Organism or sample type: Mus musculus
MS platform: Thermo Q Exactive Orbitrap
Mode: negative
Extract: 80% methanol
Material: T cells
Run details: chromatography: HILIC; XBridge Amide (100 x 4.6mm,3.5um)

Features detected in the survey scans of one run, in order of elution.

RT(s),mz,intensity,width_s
181,89.027,1.7e5,25
181,205.160,1.2e5,8
181,140.035,1.1e5,17
181,270.025,7.0e4,8
181,88.937,6.6e4,51
181,241.181,5.5e4,8
182,233.155,3.7e5,7
182,325.311,3.2e5,7
182,313.079,2.5e5,7
182,320.162,2.3e5,7
182,380.183,2.2e5,8
182,341.189,2.1e5,7
182,339.327,2.1e5,8
182,61.988,1.7e5,15
182,595.489,1.6e5,8
182,157.901,1.3e5,8
182,490.256,7.3e4,7
182,367.358,6.6e4,13
182,227.165,5.0e4,8
182,60.020,3.9e4,36
182,234.108,3.4e4,37
182,180.879,3.0e4,8
184,749.503,4.5e5,7
184,297.280,3.5e5,8
184,344.245,3.2e5,7
184,785.479,3.1e5,12
184,311.296,2.6e5,8
184,505.339,2.6e5,8
184,421.245,2.3e5,8
184,327.233,2.2e5,7
184,596.526,2.1e5,10
184,329.249,1.7e5,7
184,416.023,1.6e5,12
184,307.264,1.1e5,7
184,108.569,1.1e5,8
184,491.324,1.0e5,7
184,309.280,9.0e4,7
184,426.342,8.3e4,7
184,405.210,6.9e4,15
184,142.087,5.3e4,292
184,117.039,3.6e4,8
186,343.286,3.8e5,8
186,194.082,2.5e5,7
186,305.249,1.8e5,7
186,205.123,1.5e5,8
186,381.241,1.4e5,7
186,341.270,1.2e5,8
186,365.268,1.1e5,7
186,353.306,8.3e4,7
186,149.065,6.5e4,52
186,123.009,5.4e4,12
186,187.134,5.0e4,15
187,539.504,4.9e5,7
187,239.060,4.8e5,7
187,61.988,3.5e5,10
187,281.151,3.0e5,10
187,248.080,2.5e5,12
187,313.239,2.2e5,12
187,327.254,2.2e5,10
187,339.291,1.3e5,7
187,253.145,1.2e5,13
187,301.217,1.2e5,8
187,195.139,1.2e5,12
187,221.155,1.0e5,12
187,572.483,9.7e4,13
187,184.073,8.4e4,32
187,154.087,8.2e4,23
189,298.239,4.2e5,7
189,337.236,3.9e5,7
189,333.207,3.7e5,7
189,130.051,3.0e5,27
189,233.104,2.8e5,141
189,370.279,2.7e5,7
189,301.239,2.6e5,8
189,195.077,2.6e5,8
189,255.662,2.4e5,8
189,130.083,2.3e5,28
189,177.092,2.2e5,7
189,351.221,2.2e5,7
189,163.077,2.1e5,8
189,191.108,2.1e5,8
189,271.228,1.9e5,5
189,628.472,1.6e5,10
189,226.120,1.1e5,138
189,325.275,1.1e5,10
189,199.134,1.1e5,15
189,251.129,9.5e4,15
189,326.111,9.2e4,134
189,392.183,8.6e4,7
189,179.071,7.3e4,22
189,212.104,7.3e4,18
189,546.245,7.0e4,10
189,248.973,6.5e4,41
189,228.124,6.2e4,47
189,120.067,4.9e4,37
189,239.077,4.4e4,35
191,68.996,5.0e5,8
191,162.894,4.9e5,8
191,118.904,4.8e5,8
191,299.202,3.2e5,7
191,226.979,2.7e5,5
191,134.895,2.6e5,31
191,120.901,2.2e5,7
191,164.891,1.8e5,7
191,538.146,1.7e5,7
191,108.902,1.6e5,20
191,299.223,1.6e5,8
191,194.989,1.5e5,7
191,210.963,1.5e5,7
191,358.224,1.5e5,7
191,251.201,1.3e5,7
191,313.130,1.1e5,7
191,129.933,8.8e4,15
191,311.259,8.8e4,7
191,178.880,8.2e4,22
191,335.222,7.2e4,8
191,223.170,7.0e4,10
191,653.538,6.3e4,17
191,357.150,4.6e4,13
192,346.178,5.0e5,7
192,281.059,4.7e5,7
192,499.172,4.1e5,7
192,513.091,2.9e5,5
192,423.139,2.9e5,7
192,152.035,2.6e5,8
192,602.455,2.1e5,7
192,223.134,1.8e5,12
192,431.171,1.8e5,7
192,536.149,1.5e5,7
192,143.050,1.0e5,10
192,193.087,9.7e4,20
192,327.291,8.1e4,10
192,209.155,8.0e4,8
192,110.899,7.8e4,20
192,334.902,5.8e4,7
192,92.928,5.8e4,14
192,403.234,5.4e4,19
192,461.276,5.2e4,8
192,254.968,4.7e4,31
194,290.187,4.5e5,7
194,364.152,2.9e5,7
194,197.155,2.2e5,12
194,165.979,2.0e5,7
194,277.145,1.8e5,7
194,333.220,8.2e4,7
194,217.119,7.5e4,15
194,260.112,6.5e4,88
194,199.805,6.1e4,27
194,94.991,5.3e4,39
194,197.082,4.6e4,15
196,432.251,3.6e5,7
196,149.061,3.0e5,8
196,283.228,2.1e5,10
196,235.170,1.9e5,7
196,305.176,1.8e5,7
196,277.181,1.7e5,7
196,192.067,1.5e5,8
196,239.092,1.0e5,7
196,211.170,9.4e4,13
196,360.239,9.1e4,12
196,497.166,6.7e4,7
196,313.275,5.4e4,12
196,360.715,5.4e4,15
196,243.196,4.7e4,8
196,273.207,4.7e4,8
196,355.286,3.5e4,8
197,169.087,3.2e5,12
197,459.166,2.7e5,7
197,273.134,1.9e5,10
197,319.228,1.5e5,15
197,225.062,1.5e5,7
197,225.150,1.3e5,10
197,165.041,1.2e5,7
197,207.139,8.2e4,18
197,345.192,6.9e4,10
197,287.150,6.6e4,20
197,211.098,5.4e4,14
197,283.155,5.2e4,10
199,362.172,3.0e5,8
199,437.137,2.8e5,7
199,483.169,2.4e5,7
199,255.197,2.2e5,12
199,207.012,1.6e5,8
199,311.092,1.5e5,7
199,444.167,1.4e5,7
199,257.139,1.0e5,10
199,410.157,1.0e5,12
199,234.108,3.9e4,31
199,156.998,3.6e4,27
199,295.140,3.6e4,32
201,135.045,4.8e5,14
201,378.167,3.1e5,10
201,305.189,2.5e5,8
201,195.811,8.9e4,34
201,116.076,6.2e4,24
202,151.040,3.0e5,14
202,130.083,2.0e5,12
202,150.002,1.7e5,7
202,405.250,1.3e5,12
202,285.243,1.3e5,10
202,185.028,9.1e4,8
202,401.161,9.0e4,14
202,389.255,7.9e4,14
202,309.171,7.8e4,12
202,247.119,5.9e4,27
202,169.123,5.5e4,24
202,341.161,4.9e4,19
202,110.036,3.6e4,12
202,112.052,3.5e4,29
202,158.995,3.5e4,24
202,329.234,3.4e4,9
202,139.015,2.9e4,22
204,283.147,3.3e5,7
204,155.071,2.8e5,27
204,195.139,2.1e5,9
204,113.061,2.0e5,10
204,146.025,1.8e5,10
204,413.219,1.6e5,7
204,347.208,1.6e5,10
204,328.123,1.4e5,7
204,89.028,1.4e5,7
204,289.166,1.4e5,15
204,99.045,1.3e5,15
204,475.161,1.2e5,9
204,383.132,1.0e5,12
204,331.213,9.6e4,9
204,139.076,7.4e4,7
204,305.116,6.5e4,7
204,361.187,6.0e4,12
204,305.197,5.5e4,15
204,463.291,4.7e4,10
204,137.061,4.6e4,10
204,361.224,3.8e4,12
204,287.187,3.5e4,22
204,126.020,3.3e4,24
206,185.082,2.0e5,14
206,305.161,1.3e5,10
206,257.176,1.2e5,10
206,363.203,1.0e5,14
206,188.039,9.1e4,7
206,115.004,8.4e4,10
206,421.244,8.1e4,12
206,347.244,6.9e4,10
206,303.145,6.9e4,15
206,183.139,6.7e4,35
206,359.208,6.6e4,14
206,259.118,6.1e4,9
206,289.202,5.4e4,7
206,243.124,5.4e4,14
206,241.108,4.9e4,19
206,301.166,4.5e4,17
206,132.057,2.7e4,14
208,291.156,4.5e5,7
208,293.176,4.4e5,9
208,241.181,1.7e5,12
208,243.160,1.5e5,7
208,334.141,1.4e5,7
208,267.112,1.3e5,7
208,136.892,9.3e4,34
208,317.160,7.2e4,10
208,307.205,4.8e4,9
208,377.219,4.4e4,14
208,273.171,4.2e4,14
208,317.197,4.0e4,10
208,117.039,3.8e4,29
209,159.066,2.8e5,10
209,482.294,1.7e5,7
209,255.088,1.7e5,10
209,311.223,1.5e5,15
209,169.062,4.9e4,47
209,201.077,4.7e4,20
209,154.062,3.8e4,159
209,85.030,2.7e4,12
211,155.108,3.3e5,9
211,734.538,2.2e5,7
211,171.012,2.1e5,7
211,277.145,1.4e5,9
211,279.614,9.8e4,5
211,257.212,7.2e4,21
211,89.996,7.1e4,24
211,150.056,4.8e4,85
211,201.124,4.0e4,22
211,190.072,3.7e4,29
213,453.132,4.0e5,15
213,219.103,2.6e5,7
213,249.077,2.1e5,9
213,181.123,5.3e4,21
213,460.161,5.3e4,15
213,233.176,4.6e4,10
213,123.020,3.4e4,15
214,449.150,2.0e5,9
214,227.165,1.7e5,14
214,229.144,1.3e5,12
214,258.153,1.3e5,7
214,280.094,1.2e5,5
214,263.141,8.0e4,7
216,241.072,3.9e5,7
216,199.061,9.5e4,17
216,261.134,7.2e4,8
216,868.694,5.6e4,9
216,191.108,4.4e4,14
216,673.486,4.3e4,8
216,116.105,3.2e4,29
216,119.039,3.1e4,10
216,195.077,3.1e4,13
218,215.129,2.3e5,10
218,243.196,1.1e5,10
218,147.045,8.6e4,182
218,267.160,7.7e4,10
218,852.620,7.3e4,7
218,219.087,6.3e4,12
218,237.150,5.1e4,10
218,239.165,4.6e4,17
218,181.062,4.2e4,36
218,706.639,3.7e4,29
218,299.186,3.7e4,12
218,115.940,3.7e4,26
218,117.069,3.3e4,12
218,138.056,2.3e4,13
220,840.583,5.0e5,8
220,868.613,3.9e5,7
220,866.598,3.5e5,7
220,864.582,2.0e5,7
220,193.051,1.9e5,7
220,313.238,1.7e5,19
220,244.138,1.2e5,5
220,826.601,1.0e5,7
220,283.191,8.0e4,24
220,255.160,7.3e4,10
220,89.003,5.9e4,22
220,207.089,4.3e4,41
220,181.072,3.5e4,12
220,141.031,3.4e4,27
220,89.016,3.2e4,12
220,229.108,2.8e4,7
220,176.072,2.7e4,14
221,842.598,3.0e5,8
221,177.092,2.2e5,10
221,239.032,1.8e5,7
221,297.147,1.7e5,7
221,299.106,1.0e5,7
221,198.088,7.6e4,141
221,229.181,5.7e4,24
221,772.535,5.5e4,7
221,110.036,3.4e4,13
221,274.120,3.0e4,13
223,748.534,3.5e5,8
223,746.516,3.1e5,8
223,130.082,2.5e5,51
223,774.550,1.3e5,10
223,830.596,6.0e4,7
223,205.073,5.4e4,51
223,208.073,4.9e4,22
223,243.081,4.7e4,31
223,119.031,3.5e4,19
223,164.065,2.9e4,15
223,190.051,2.5e4,12
225,209.155,4.5e5,7
225,750.550,4.4e5,8
225,289.121,2.7e5,7
225,804.617,1.3e5,7
225,804.580,1.2e5,7
225,801.581,9.6e4,7
225,291.118,8.4e4,7
225,89.034,5.2e4,111
225,319.130,3.9e4,32
225,153.031,3.2e4,13
226,738.511,2.8e5,7
226,73.030,2.5e5,287
226,316.140,2.3e5,7
226,128.933,2.0e5,7
226,762.538,1.7e5,5
226,773.548,8.4e4,7
226,414.213,7.7e4,10
226,418.041,6.2e4,7
226,60.020,3.6e4,15
228,764.554,4.6e5,7
228,126.936,3.3e5,7
228,716.527,2.9e5,7
228,742.542,2.6e5,7
228,700.533,2.0e5,7
228,199.134,1.8e5,20
228,736.518,1.4e5,5
228,401.088,1.2e5,7
228,149.024,7.4e4,37
228,265.075,7.0e4,20
228,267.090,5.1e4,27
228,493.171,3.4e4,7
229,235.098,2.4e5,7
229,437.241,1.5e5,8
229,287.223,1.5e5,8
229,215.165,1.4e5,8
229,219.103,1.4e5,10
229,285.090,1.3e5,10
229,336.128,1.1e5,10
229,744.558,9.6e4,5
229,379.177,8.2e4,8
229,309.134,7.7e4,7
229,347.091,6.9e4,10
229,329.234,6.4e4,10
